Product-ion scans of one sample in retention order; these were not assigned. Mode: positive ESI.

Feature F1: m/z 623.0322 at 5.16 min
125.9638 4
269.9226 6
287.9329 5
289.9292 8
290.9141 5
291.9256 4
311.9354 5
329.9477 4
331.9431 15
333.9403 5
351.9499 9
352.9347 4
353.9473 5
373.9565 5
391.9664 4
393.9631 26
395.9582 5
413.9706 16
415.9647 14
455.9821 23
457.9767 7
475.9893 27
477.9851 41
478.9822 5
540.0039 100
541.0060 9
558.0153 34
623.0314 82

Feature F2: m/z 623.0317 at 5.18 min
125.9633 4
269.9236 5
274.9185 3
287.9339 4
289.9307 7
290.9143 6
291.9257 4
309.9406 4
311.9364 4
329.9474 5
331.9428 14
333.9383 5
351.9502 12
353.9455 5
373.9553 5
393.9632 24
395.9590 4
411.9744 4
413.9713 16
415.9660 15
455.9821 24
457.9789 8
475.9895 24
477.9849 39
540.0035 100
541.0060 9
558.0145 35
623.0316 74

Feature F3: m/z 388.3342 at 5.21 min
70.0294 3
88.0415 6
114.0613 10
132.0749 67
133.0790 5
150.0882 5
283.2494 100
284.2534 23
388.3340 10

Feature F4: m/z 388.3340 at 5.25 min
70.0298 4
85.0676 2
88.0440 3
95.0525 2
110.0412 2
114.0640 4
130.9742 3
132.0753 67
133.0790 5
150.0880 7
166.9971 2
225.0237 3
283.2495 100
284.2523 23
285.2577 3
388.3334 9

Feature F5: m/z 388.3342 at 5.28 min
88.0420 5
114.0626 11
132.0749 73
133.0774 6
148.9852 3
150.0880 5
207.0118 4
223.0464 5
225.0235 21
227.0192 5
283.0179 2
283.2487 100
284.2545 19
299.0500 5
388.3348 12

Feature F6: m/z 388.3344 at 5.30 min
88.0419 5
114.0624 16
130.9742 5
132.0752 54
133.0802 6
149.0206 12
150.0892 6
166.9979 4
167.0328 9
207.0130 29
208.0126 5
223.0465 37
224.0474 7
225.0254 100
226.0241 17
227.0058 13
261.0524 4
265.0070 5
281.0334 8
283.0133 8
283.2505 98
284.2525 15
299.0475 31
300.0510 11
388.3331 17

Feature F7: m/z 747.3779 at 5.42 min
195.0632 3
211.0594 4
217.1159 2
263.1226 2
315.0923 2
321.1702 1
353.1389 2
462.2137 2
518.2749 3
519.2815 1
520.3019 2
535.2840 2
537.3017 3
568.2805 3
580.5385 2
691.3185 4
730.3713 4
747.3757 100

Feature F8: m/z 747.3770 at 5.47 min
171.0549 3
183.0910 3
194.9820 4
195.0627 6
371.1690 3
371.2117 3
413.1670 4
517.2720 4
537.2975 5
568.2820 5
691.3115 6
747.3779 100

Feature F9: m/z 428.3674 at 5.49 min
81.0359 2
83.0522 5
84.0456 5
95.0542 3
97.0692 4
107.0547 2
111.0509 2
223.0284 2
299.2501 2
309.2661 100
310.2689 29
311.2782 6
312.2881 3
324.3157 4
428.3636 5

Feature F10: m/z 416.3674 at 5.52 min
283.2490 10
284.2503 2
297.2662 100
298.2697 27
299.2731 3
416.3672 4

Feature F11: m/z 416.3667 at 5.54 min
283.2491 84
284.2533 19
285.2545 3
297.2657 100
298.2709 31
299.2694 4
416.3661 9

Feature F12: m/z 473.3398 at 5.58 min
251.0300 10
307.0906 15
363.1638 15
364.1739 4
473.3385 100

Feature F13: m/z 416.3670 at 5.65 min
70.0305 2
88.0441 4
114.0620 8
132.0748 79
133.0783 5
150.0879 7
251.0308 5
283.2488 7
297.2655 3
311.2827 100
312.2856 23
313.2896 2
416.3661 19

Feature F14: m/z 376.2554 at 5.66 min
86.0266 19
91.0217 4
98.0280 3
115.0239 2
117.0412 30
118.0447 4
119.0570 43
120.0598 3
129.0432 4
131.0591 20
133.0753 2
143.0591 5
144.0655 2
145.0760 100
146.0800 13
157.0763 4
159.0928 45
160.0960 6
171.0942 5
185.1110 5
204.1552 3
249.1486 4
376.2546 5

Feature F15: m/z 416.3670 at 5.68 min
70.0294 2
88.0431 6
114.0619 7
132.0750 78
133.0780 5
150.0882 8
251.0316 2
283.2479 2
311.2825 100
312.2858 25
313.2899 3
416.3662 18

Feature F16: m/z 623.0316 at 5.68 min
125.9637 4
269.9238 5
287.9327 5
289.9287 8
290.9148 4
311.9369 4
331.9433 13
333.9379 5
351.9507 9
353.9451 4
373.9540 4
393.9630 24
395.9583 5
413.9691 16
415.9658 14
455.9819 18
457.9784 7
475.9890 26
477.9843 39
478.9820 4
540.0032 100
541.0057 10
558.0148 32
619.4399 5
620.4443 5
623.0306 87

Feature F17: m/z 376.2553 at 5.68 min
86.0270 19
91.0215 2
117.0407 24
119.0573 63
120.0607 5
129.0446 3
131.0582 13
133.0736 3
143.0602 3
145.0755 100
146.0787 13
157.0761 3
159.0927 47
160.0947 8
171.0953 3
185.1108 4
376.2540 4

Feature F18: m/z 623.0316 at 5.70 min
125.9640 4
269.9229 5
287.9351 5
289.9285 7
290.9147 5
291.9255 5
311.9353 4
329.9492 4
331.9438 13
333.9393 4
351.9504 10
352.9366 4
353.9457 5
373.9567 4
393.9626 23
395.9590 5
413.9703 13
415.9654 14
455.9823 22
457.9800 7
475.9903 24
477.9850 38
540.0037 100
541.0068 9
558.0148 34
619.4367 4
620.4419 4
623.0314 77

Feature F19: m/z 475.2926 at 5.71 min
147.0927 3
251.0311 100
252.0340 12
253.0370 2
269.0416 3
307.0971 80
308.1002 15
325.1104 3
363.1626 50
364.1638 17
365.1686 3
419.2262 3

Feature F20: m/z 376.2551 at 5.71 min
86.0269 16
91.0217 5
117.0405 19
118.0427 3
119.0568 62
120.0603 9
129.0431 3
130.9747 2
131.0587 18
132.0625 2
133.0746 4
143.0590 3
145.0755 100
146.0790 11
157.0789 2
159.0931 37
160.0957 6
171.0940 4
185.1099 5
376.2556 5

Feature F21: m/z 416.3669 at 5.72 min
88.0420 6
114.0626 7
132.0749 70
133.0781 8
150.0881 7
251.0332 2
311.2830 100
312.2852 23
313.2894 2
416.3644 16

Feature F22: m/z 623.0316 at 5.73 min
125.9640 4
269.9230 5
287.9339 5
289.9303 7
290.9147 5
309.9408 3
311.9342 4
329.9478 5
331.9434 12
351.9507 8
353.9455 6
373.9562 4
393.9628 20
395.9605 4
413.9696 15
415.9656 13
455.9830 19
457.9764 6
475.9899 21
477.9846 40
540.0035 100
541.0071 9
558.0147 34
559.0162 3
619.4379 3
620.4446 4
623.0319 79

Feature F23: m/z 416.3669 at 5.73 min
70.0297 4
88.0421 5
114.0625 9
132.0751 84
133.0783 7
150.0877 9
311.2831 100
312.2867 31
313.2867 4
416.3669 15

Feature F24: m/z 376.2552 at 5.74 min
86.0274 20
91.0214 3
105.0391 3
112.9622 2
115.0248 2
116.0289 2
117.0408 28
118.0448 3
119.0568 96
120.0601 11
129.0436 3
130.0499 3
130.9748 3
131.0589 13
133.0739 4
145.0762 100
146.0794 17
157.0788 5
159.0924 44
160.0977 8
173.1115 3
185.1097 6
204.1544 4
230.1362 2
376.2563 9

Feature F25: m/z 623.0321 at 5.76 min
125.9639 4
287.9331 4
289.9291 7
290.9146 4
291.9247 4
329.9475 4
331.9421 14
333.9384 4
349.9552 4
351.9506 9
353.9465 5
373.9569 4
393.9630 24
395.9610 4
413.9698 15
415.9659 13
455.9821 20
457.9783 7
475.9892 23
477.9840 36
478.9827 4
540.0037 100
541.0058 9
558.0140 30
623.0309 77

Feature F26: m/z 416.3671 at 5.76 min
88.0437 2
114.0620 7
132.0746 78
133.0777 6
150.0879 10
283.2460 2
311.2827 100
312.2853 28
416.3654 15

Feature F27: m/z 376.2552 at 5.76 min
86.0265 20
91.0216 7
105.0392 6
117.0418 24
119.0564 94
120.0618 11
130.9734 5
131.0582 14
133.0739 19
143.0574 3
144.0286 3
145.0394 4
145.0761 100
146.0787 8
157.0756 3
159.0928 43
160.0625 3
160.0962 8
187.1269 6
190.1032 5
195.0629 3
202.1073 4
204.1548 11
243.0336 5
245.0477 3
301.1158 7
358.1840 3
376.2522 9

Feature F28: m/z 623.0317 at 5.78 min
125.9635 4
269.9228 5
287.9339 4
289.9292 7
290.9137 4
291.9251 5
329.9471 4
331.9418 11
333.9386 5
351.9503 8
353.9460 5
373.9535 4
393.9635 23
413.9698 14
415.9664 14
455.9816 19
457.9778 6
475.9899 23
477.9847 37
478.9858 4
540.0034 100
541.0074 10
558.0145 35
623.0319 85

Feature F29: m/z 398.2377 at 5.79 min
283.2479 22
398.2387 100

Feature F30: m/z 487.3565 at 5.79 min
93.0368 2
119.0559 2
165.0699 6
211.0591 11
213.0551 2
251.0383 3
307.0881 2
311.2915 2
363.1691 2
485.1085 8
487.3560 100

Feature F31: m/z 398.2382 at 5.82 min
119.0590 14
145.0735 15
157.0776 11
283.2531 25
311.2813 42
340.3468 13
398.2376 100

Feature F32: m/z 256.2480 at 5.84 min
74.0244 2
88.0431 10
100.0443 3
102.0606 10
130.0955 2
197.1057 2
256.2475 100

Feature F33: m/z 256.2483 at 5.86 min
67.0217 1
74.0243 2
81.0352 1
83.0499 2
88.0427 10
95.0555 2
102.0600 13
116.0780 3
130.0930 3
135.0882 1
144.1115 3
148.9902 2
172.1469 4
186.1620 1
256.2477 100

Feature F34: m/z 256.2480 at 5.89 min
88.0431 14
102.0591 7
116.0780 5
130.9756 5
256.2478 100

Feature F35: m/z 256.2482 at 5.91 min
69.0344 3
79.0205 2
88.0425 13
95.0574 3
102.0601 9
107.0584 3
116.0786 3
130.0947 5
144.1124 3
256.2477 100

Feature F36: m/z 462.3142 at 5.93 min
136.0480 4
221.0233 4
223.0419 6
225.0247 5
350.1861 16
351.1862 5
352.1893 5
462.3133 100

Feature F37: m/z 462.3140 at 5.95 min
299.0462 5
350.1843 21
459.3568 4
462.3145 100

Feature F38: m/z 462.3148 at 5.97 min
223.0462 3
225.0242 4
299.0428 3
350.1821 16
351.1865 5
459.3463 4
462.3126 100

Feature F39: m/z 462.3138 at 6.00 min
171.1171 5
172.1171 4
299.0472 5
350.1863 18
459.3455 8
460.3235 6
462.3125 100

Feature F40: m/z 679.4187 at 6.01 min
263.1226 4
297.2652 7
311.2835 11
509.4554 5
537.4964 4
677.3958 8
677.4821 33
679.4186 100

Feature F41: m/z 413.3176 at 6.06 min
109.0722 7
129.0760 4
297.2636 7
299.2427 6
311.2831 78
312.2854 17
313.2924 4
413.3166 100

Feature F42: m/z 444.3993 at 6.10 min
299.2503 2
311.2823 100
312.2860 28
313.2888 5
325.2975 3
326.3026 3
444.3998 10

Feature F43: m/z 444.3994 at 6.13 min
109.0717 3
311.2825 100
312.2857 29
313.2888 3
325.2963 4
444.3996 10

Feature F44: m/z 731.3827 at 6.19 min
123.0864 1
177.0906 1
194.9826 8
195.0625 1
196.9876 1
211.0601 2
303.7967 1
462.2047 1
481.2332 1
511.1888 1
520.2982 6
521.2991 2
535.4688 2
536.4752 1
537.3064 1
537.4918 1
557.4479 1
567.2502 1
619.2469 1
658.3260 1
675.3196 5
676.3229 2
677.3288 1
714.3760 7
715.3809 5
716.3826 2
729.4855 1
731.3817 100

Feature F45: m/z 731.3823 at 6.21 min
176.9711 1
194.9824 16
195.0635 2
211.0589 3
299.0993 1
372.1731 1
463.2272 1
464.2426 1
504.2693 1
511.1865 1
519.2668 1
520.2947 8
521.2955 3
522.3069 1
535.4766 1
537.3047 1
537.4770 2
658.3117 2
659.3105 1
675.3154 6
676.3164 3
677.3231 1
714.3831 9
715.3863 5
716.3945 2
717.3780 1
729.4626 1
731.3829 100

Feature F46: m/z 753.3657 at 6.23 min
95.0515 4
198.9523 4
360.1803 12
579.5350 12
580.5320 7
751.4631 6
753.3668 100

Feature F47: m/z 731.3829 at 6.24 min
194.9818 14
195.0615 1
196.0663 2
211.0611 3
299.1022 1
393.1472 1
464.2334 1
465.2201 1
504.2697 1
511.1909 1
519.2566 1
520.2993 6
521.3050 2
522.3029 1
535.4735 1
537.2950 1
537.4852 1
538.4868 1
658.3094 1
675.3163 3
676.3164 3
677.3309 1
714.3800 6
715.3853 4
716.3803 2
731.3826 100

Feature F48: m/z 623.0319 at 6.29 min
125.9644 5
269.9229 5
287.9346 4
289.9302 8
290.9156 5
291.9253 5
311.9360 4
329.9468 5
331.9430 16
333.9395 4
351.9501 10
353.9465 5
373.9543 4
391.9647 4
393.9627 28
395.9590 4
411.9770 4
413.9705 16
415.9645 16
455.9824 23
457.9788 6
475.9895 24
477.9850 43
478.9828 4
540.0043 100
541.0060 8
558.0144 34
623.0313 77

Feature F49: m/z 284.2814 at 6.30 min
74.0247 2
83.0526 2
85.0307 2
88.0431 9
97.0722 2
102.0605 15
116.0761 3
186.1666 3
196.1019 1
200.1796 2
282.2078 2
284.2807 100

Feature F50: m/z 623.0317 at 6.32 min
125.9636 4
269.9232 6
287.9337 4
289.9316 8
290.9142 6
291.9270 4
311.9347 4
329.9461 5
331.9439 13
333.9392 5
351.9510 10
352.9353 4
353.9461 5
373.9541 5
391.9667 4
393.9633 25
395.9599 5
413.9701 17
415.9660 15
455.9817 21
457.9772 6
475.9895 24
477.9854 40
540.0043 100
541.0068 9
558.0153 32
559.0205 4
623.0314 73

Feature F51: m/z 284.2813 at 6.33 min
74.0246 3
83.0517 4
88.0420 6
95.0539 2
97.0702 4
102.0608 11
116.0751 4
186.1699 2
228.2143 2
284.2807 100

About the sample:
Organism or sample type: Staphylococcus sp.
Acquired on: impact HD
Medium: TSB
Extract: SPE HLB, 100% MeOH elution
Setting: human skin isolate
Material: culture extract of skin isolate
Dataset: Human Skin Microbiome Isolates
Tags: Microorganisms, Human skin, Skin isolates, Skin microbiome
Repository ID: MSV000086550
